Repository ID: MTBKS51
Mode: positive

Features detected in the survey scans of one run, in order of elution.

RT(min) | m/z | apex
15.97 | 663.646 | 1.1e2
15.97 | 598.629 | 7.4e1
15.97 | 730.696 | 6.0e1
15.97 | 378.304 | 5.8e1
15.97 | 430.336 | 5.2e1
15.97 | 418.343 | 5.0e1
15.97 | 932.618 | 4.8e1
15.97 | 542.449 | 1.8e2
15.97 | 676.659 | 1.8e2
15.97 | 489.413 | 1.8e2
15.97 | 621.608 | 1.6e2
15.97 | 702.683 | 9.8e1
15.97 | 652.572 | 9.7e1
15.97 | 353.297 | 9.7e1
15.97 | 568.462 | 9.4e1
15.97 | 442.437 | 8.6e1
15.97 | 394.352 | 8.3e1
15.97 | 384.352 | 5.6e1
15.97 | 402.297 | 5.5e1
15.97 | 102.093 | 5.4e1
15.98 | 410.358 | 1.7e2
15.98 | 377.298 | 1.1e2
15.98 | 353.292 | 1.0e2
15.98 | 555.457 | 9.4e1
15.98 | 655.586 | 9.3e1
15.98 | 352.312 | 7.9e1
15.98 | 141.990 | 7.2e1
15.98 | 458.369 | 7.2e1
15.98 | 703.552 | 6.9e1
15.98 | 653.677 | 6.5e1
15.98 | 149.028 | 6.5e1
15.98 | 718.720 | 5.8e1
15.99 | 688.661 | 1.4e2
15.99 | 673.643 | 8.1e1
15.99 | 667.689 | 5.6e1
15.99 | 705.699 | 5.2e1
16.00 | 637.637 | 1.4e2
16.00 | 629.563 | 1.3e2
16.00 | 401.289 | 1.3e2
16.00 | 663.655 | 1.2e2
16.00 | 641.582 | 1.0e2
16.00 | 611.627 | 9.4e1
16.00 | 541.434 | 8.4e1
16.00 | 623.291 | 7.9e1
16.00 | 679.686 | 6.3e1
16.00 | 481.347 | 5.6e1
16.01 | 619.594 | 1.9e2
16.01 | 601.537 | 1.7e2
16.01 | 483.475 | 1.6e2
16.01 | 439.395 | 1.3e2
16.01 | 625.644 | 1.1e2
16.01 | 726.644 | 9.3e1
16.01 | 567.449 | 6.9e1
16.01 | 431.336 | 6.5e1
16.01 | 371.297 | 6.4e1
16.02 | 515.431 | 1.4e2
16.02 | 527.537 | 1.4e2
16.02 | 556.585 | 8.7e1
16.02 | 669.589 | 8.5e1
16.02 | 583.484 | 8.1e1
16.02 | 420.357 | 8.0e1
16.02 | 691.681 | 7.6e1
16.02 | 700.546 | 6.7e1
16.02 | 595.593 | 1.8e2
16.02 | 477.417 | 1.8e2
16.02 | 447.365 | 1.6e2
16.02 | 698.624 | 1.4e2
16.02 | 680.594 | 8.3e1
16.02 | 458.362 | 6.3e1
16.02 | 395.348 | 5.8e1
16.03 | 541.550 | 1.8e2
16.03 | 453.413 | 1.7e2
16.03 | 462.407 | 1.5e2
16.03 | 455.357 | 6.5e1
16.04 | 426.400 | 1.9e2
16.04 | 652.673 | 1.2e2
16.04 | 443.348 | 1.1e2
16.04 | 596.498 | 1.0e2
16.04 | 392.314 | 7.6e1
16.04 | 186.986 | 7.1e1
16.05 | 475.401 | 1.6e2
16.05 | 645.605 | 1.3e2
16.05 | 427.398 | 1.0e2
16.05 | 363.281 | 9.5e1
16.05 | 341.286 | 5.9e1
16.05 | 790.602 | 5.7e1
16.05 | 730.705 | 5.5e1
16.06 | 603.564 | 1.9e2
16.06 | 585.506 | 1.6e2
16.06 | 448.389 | 1.5e2
16.06 | 473.378 | 1.4e2
16.06 | 501.416 | 1.3e2
16.06 | 460.386 | 1.2e2
16.06 | 597.609 | 1.1e2
16.06 | 499.510 | 1.1e2
16.06 | 352.305 | 7.0e1
16.06 | 472.487 | 6.5e1
16.06 | 383.327 | 6.5e1
16.06 | 740.665 | 6.3e1
16.06 | 471.469 | 6.1e1
16.06 | 679.699 | 6.0e1
16.06 | 756.692 | 5.4e1
16.06 | 387.276 | 5.2e1
16.06 | 791.580 | 5.0e1
16.06 | 834.636 | 4.9e1
16.06 | 313.247 | 4.7e1
16.06 | 932.631 | 3.9e1
16.07 | 615.532 | 1.9e2
16.07 | 410.358 | 1.7e2
16.07 | 640.594 | 1.6e2
16.07 | 623.628 | 1.5e2
16.07 | 599.527 | 1.4e2
16.07 | 668.601 | 1.3e2
16.07 | 412.392 | 8.7e1
16.07 | 625.652 | 7.5e1
16.07 | 639.666 | 7.4e1
16.07 | 710.654 | 7.2e1
16.07 | 381.328 | 5.5e1
16.07 | 414.406 | 5.2e1
16.08 | 479.429 | 1.8e2
16.08 | 543.461 | 1.7e2
16.08 | 487.392 | 1.6e2
16.08 | 583.603 | 1.1e2
16.08 | 365.291 | 1.0e2
16.08 | 528.555 | 9.9e1
16.08 | 582.491 | 9.7e1
16.08 | 659.518 | 8.2e1
16.08 | 702.694 | 8.1e1
16.08 | 431.345 | 7.0e1
16.08 | 616.455 | 6.0e1
16.08 | 403.307 | 5.9e1
16.08 | 617.570 | 1.8e2
16.08 | 621.607 | 1.7e2
16.08 | 451.395 | 1.6e2
16.08 | 595.599 | 1.6e2
16.08 | 461.377 | 1.5e2
16.08 | 459.363 | 1.5e2
16.08 | 702.547 | 1.3e2
16.08 | 499.505 | 1.1e2
16.08 | 714.672 | 7.5e1
16.08 | 724.665 | 6.7e1
16.08 | 595.488 | 6.6e1
16.08 | 384.358 | 4.9e1
16.08 | 343.305 | 4.4e1
16.09 | 455.431 | 1.2e2
16.09 | 643.588 | 1.2e2
16.09 | 627.564 | 1.2e2
16.09 | 575.433 | 1.1e2
16.09 | 746.565 | 9.8e1
16.09 | 540.442 | 9.3e1
16.09 | 681.574 | 6.6e1
16.09 | 716.704 | 6.3e1
16.09 | 398.371 | 5.2e1
16.09 | 791.567 | 4.8e1
16.10 | 629.573 | 1.3e2
16.10 | 513.418 | 1.3e2
16.10 | 541.439 | 1.0e2
16.10 | 394.344 | 9.1e1
16.10 | 407.336 | 8.2e1
16.10 | 102.088 | 5.8e1
16.11 | 445.338 | 1.9e2
16.11 | 437.381 | 1.6e2
16.11 | 422.372 | 1.4e2
16.11 | 409.359 | 9.3e1
16.11 | 471.372 | 9.1e1
16.11 | 468.376 | 9.1e1
16.11 | 744.578 | 6.7e1
16.11 | 741.442 | 6.2e1
16.12 | 617.580 | 1.7e2
16.12 | 619.599 | 1.6e2
16.12 | 573.408 | 1.6e2
16.12 | 436.390 | 1.6e2
16.12 | 666.687 | 1.1e2
16.12 | 486.506 | 7.7e1
16.12 | 378.313 | 7.1e1
16.13 | 587.528 | 1.7e2
16.13 | 652.673 | 1.2e2
16.13 | 542.566 | 1.1e2
16.13 | 700.659 | 1.0e2
16.13 | 472.392 | 8.3e1
16.13 | 282.286 | 8.2e1
16.13 | 399.292 | 7.7e1
16.13 | 413.383 | 7.4e1
16.13 | 383.339 | 5.3e1
16.13 | 732.728 | 4.7e1
16.13 | 339.281 | 4.5e1
16.13 | 284.917 | 4.4e1
16.13 | 555.566 | 1.9e2
16.13 | 559.495 | 1.9e2
16.13 | 676.668 | 1.8e2
16.13 | 631.584 | 1.5e2
16.13 | 527.429 | 1.3e2
16.13 | 663.658 | 1.2e2
16.13 | 365.290 | 1.1e2
16.13 | 457.356 | 1.1e2
16.13 | 675.656 | 1.0e2
16.13 | 415.309 | 9.0e1
16.13 | 696.626 | 9.0e1
16.13 | 354.293 | 8.9e1
16.13 | 461.280 | 7.5e1
16.14 | 467.433 | 1.6e2
16.14 | 645.596 | 1.2e2
16.14 | 456.452 | 1.1e2
16.14 | 380.329 | 9.4e1
16.14 | 717.564 | 9.2e1
16.14 | 626.653 | 8.5e1
16.15 | 453.406 | 1.7e2
16.15 | 543.450 | 1.6e2
16.15 | 487.386 | 1.4e2
16.15 | 686.657 | 1.2e2
16.15 | 527.545 | 1.1e2
16.15 | 368.317 | 6.2e1
16.15 | 703.697 | 4.8e1
16.16 | 574.438 | 1.8e2
16.16 | 435.370 | 1.7e2
16.16 | 465.411 | 1.7e2
16.16 | 462.403 | 1.6e2
16.16 | 583.494 | 1.2e2
16.16 | 659.506 | 7.1e1
16.16 | 395.342 | 6.8e1
16.16 | 723.618 | 6.4e1
16.16 | 667.690 | 6.4e1
16.16 | 406.343 | 5.6e1
16.16 | 709.603 | 5.0e1
16.17 | 517.446 | 1.7e2
16.17 | 633.607 | 1.6e2
16.17 | 357.265 | 1.1e2
16.17 | 611.627 | 1.0e2
16.17 | 920.709 | 1.0e2
16.17 | 597.621 | 1.0e2
16.17 | 677.672 | 9.0e1
16.17 | 689.670 | 8.5e1
16.17 | 716.701 | 7.8e1
16.17 | 469.357 | 6.9e1
16.17 | 461.275 | 5.8e1
16.17 | 660.488 | 5.7e1
16.17 | 681.698 | 4.5e1
16.17 | 674.484 | 3.9e1
16.18 | 584.506 | 1.7e2
16.18 | 557.463 | 1.7e2
16.18 | 672.631 | 1.7e2
16.18 | 649.637 | 1.5e2
16.18 | 690.667 | 1.5e2
16.18 | 716.566 | 1.4e2
16.18 | 668.604 | 1.4e2
16.18 | 513.521 | 1.1e2
16.18 | 704.690 | 1.0e2
16.18 | 666.572 | 8.9e1
16.18 | 710.637 | 8.0e1
16.18 | 381.322 | 6.8e1
16.18 | 610.182 | 4.5e1
16.18 | 744.731 | 4.1e1
16.19 | 447.368 | 1.9e2
16.19 | 670.605 | 1.8e2
16.19 | 439.396 | 1.4e2
16.19 | 661.638 | 1.3e2
16.19 | 569.468 | 9.9e1
16.19 | 394.349 | 9.4e1
16.19 | 704.702 | 8.9e1
16.19 | 747.583 | 6.4e1
16.19 | 319.303 | 4.9e1
16.19 | 584.514 | 1.8e2
16.19 | 573.518 | 1.7e2
16.19 | 498.399 | 1.4e2
16.19 | 434.377 | 1.0e2
16.19 | 393.323 | 8.4e1
16.19 | 341.286 | 6.6e1
16.19 | 405.328 | 5.9e1
16.19 | 406.346 | 5.6e1
16.19 | 715.687 | 4.7e1
16.19 | 351.281 | 4.5e1
16.20 | 619.591 | 1.9e2
16.20 | 615.539 | 1.9e2
16.20 | 674.651 | 1.8e2
16.20 | 441.378 | 1.7e2
16.20 | 463.401 | 1.7e2
16.20 | 609.612 | 1.5e2
16.20 | 658.514 | 1.4e2
16.20 | 421.355 | 1.3e2
16.20 | 541.451 | 1.2e2
16.20 | 740.655 | 1.0e2
16.20 | 429.330 | 8.6e1
16.20 | 397.346 | 8.3e1
16.20 | 444.347 | 6.6e1
16.20 | 349.290 | 5.6e1
16.20 | 719.556 | 4.9e1
16.20 | 384.364 | 4.6e1
16.21 | 613.533 | 1.4e2
16.21 | 469.449 | 1.1e2
16.21 | 355.304 | 9.5e1
16.21 | 429.323 | 8.3e1
16.21 | 673.646 | 7.5e1
16.21 | 714.673 | 7.4e1
16.21 | 644.476 | 5.3e1
16.22 | 640.575 | 1.4e2
16.22 | 712.636 | 1.2e2
16.22 | 366.321 | 1.1e2
16.22 | 597.613 | 1.1e2
16.22 | 713.628 | 8.6e1
16.22 | 472.391 | 8.0e1
16.22 | 921.708 | 7.4e1
16.22 | 691.683 | 7.4e1
16.22 | 761.590 | 6.0e1
16.22 | 660.497 | 5.9e1
16.22 | 417.323 | 5.9e1
16.22 | 313.248 | 5.4e1
16.22 | 223.997 | 4.6e1
16.22 | 217.110 | 4.3e1
16.23 | 571.487 | 1.8e2
16.23 | 495.468 | 1.8e2
16.23 | 449.385 | 1.8e2
16.23 | 453.410 | 1.6e2
16.23 | 678.675 | 1.6e2
16.23 | 391.295 | 1.5e2
16.23 | 499.402 | 1.4e2
16.23 | 645.609 | 1.3e2
16.23 | 663.654 | 1.2e2
16.23 | 357.269 | 1.1e2
16.23 | 692.690 | 1.1e2
16.23 | 625.647 | 9.8e1
16.23 | 746.573 | 8.9e1
16.23 | 539.421 | 6.4e1
16.23 | 375.279 | 5.5e1
16.24 | 424.378 | 1.9e2
16.24 | 688.665 | 1.5e2
16.24 | 726.641 | 1.1e2
16.24 | 624.535 | 1.0e2
16.24 | 669.589 | 9.9e1
16.24 | 434.372 | 9.5e1
16.24 | 483.376 | 6.5e1
16.24 | 922.731 | 5.5e1
16.24 | 489.413 | 1.8e2
16.24 | 433.354 | 1.4e2
16.24 | 657.597 | 1.2e2
16.24 | 555.454 | 1.1e2
16.24 | 682.619 | 1.1e2
16.24 | 366.315 | 9.8e1
16.24 | 540.438 | 9.7e1
16.24 | 597.496 | 9.5e1
16.24 | 700.552 | 9.1e1
16.24 | 703.555 | 8.8e1
16.24 | 677.679 | 7.5e1
16.24 | 389.287 | 6.9e1
16.24 | 282.282 | 6.8e1
16.24 | 685.636 | 6.6e1
16.24 | 706.715 | 6.6e1
16.24 | 760.592 | 6.5e1
16.24 | 418.345 | 5.0e1
16.25 | 423.362 | 1.7e2
16.25 | 658.628 | 1.5e2
16.25 | 425.379 | 1.4e2
16.25 | 583.603 | 1.4e2
16.25 | 643.218 | 9.4e1
16.25 | 681.585 | 6.4e1
16.25 | 790.592 | 6.2e1
16.25 | 632.193 | 5.7e1
16.25 | 688.519 | 4.2e1
16.26 | 626.561 | 1.7e2
16.26 | 371.105 | 1.2e2
16.26 | 377.297 | 1.2e2
16.26 | 513.412 | 1.2e2
16.26 | 367.311 | 1.2e2
16.26 | 702.687 | 1.1e2
16.26 | 679.696 | 6.8e1
16.26 | 705.705 | 5.5e1
16.26 | 370.343 | 4.3e1
16.27 | 379.309 | 1.6e2
16.27 | 513.420 | 1.4e2
16.27 | 514.440 | 1.2e2
16.27 | 647.625 | 1.2e2
16.27 | 698.641 | 1.0e2
16.27 | 596.510 | 1.0e2
16.27 | 513.514 | 1.0e2
16.27 | 511.396 | 7.6e1
16.27 | 694.610 | 5.9e1
16.27 | 623.525 | 5.7e1
16.27 | 382.340 | 5.4e1
16.27 | 456.362 | 5.4e1
16.28 | 585.503 | 1.6e2
16.28 | 697.443 | 1.4e2
16.28 | 335.282 | 1.3e2
16.28 | 654.580 | 1.1e2
16.28 | 570.600 | 8.5e1
16.28 | 431.339 | 7.1e1
16.28 | 444.357 | 6.4e1
16.28 | 432.361 | 6.1e1
16.28 | 717.693 | 4.2e1
16.29 | 656.596 | 1.8e2
16.29 | 451.403 | 1.4e2
16.29 | 429.326 | 7.2e1
16.29 | 514.535 | 6.9e1
16.29 | 725.610 | 6.0e1
16.29 | 730.721 | 5.1e1
16.30 | 629.571 | 1.0e2
16.30 | 718.714 | 6.0e1
16.30 | 403.300 | 4.8e1
16.30 | 663.219 | 1.1e2
16.30 | 687.262 | 9.2e1
16.30 | 655.576 | 7.4e1
16.30 | 1125.729 | 3.8e1
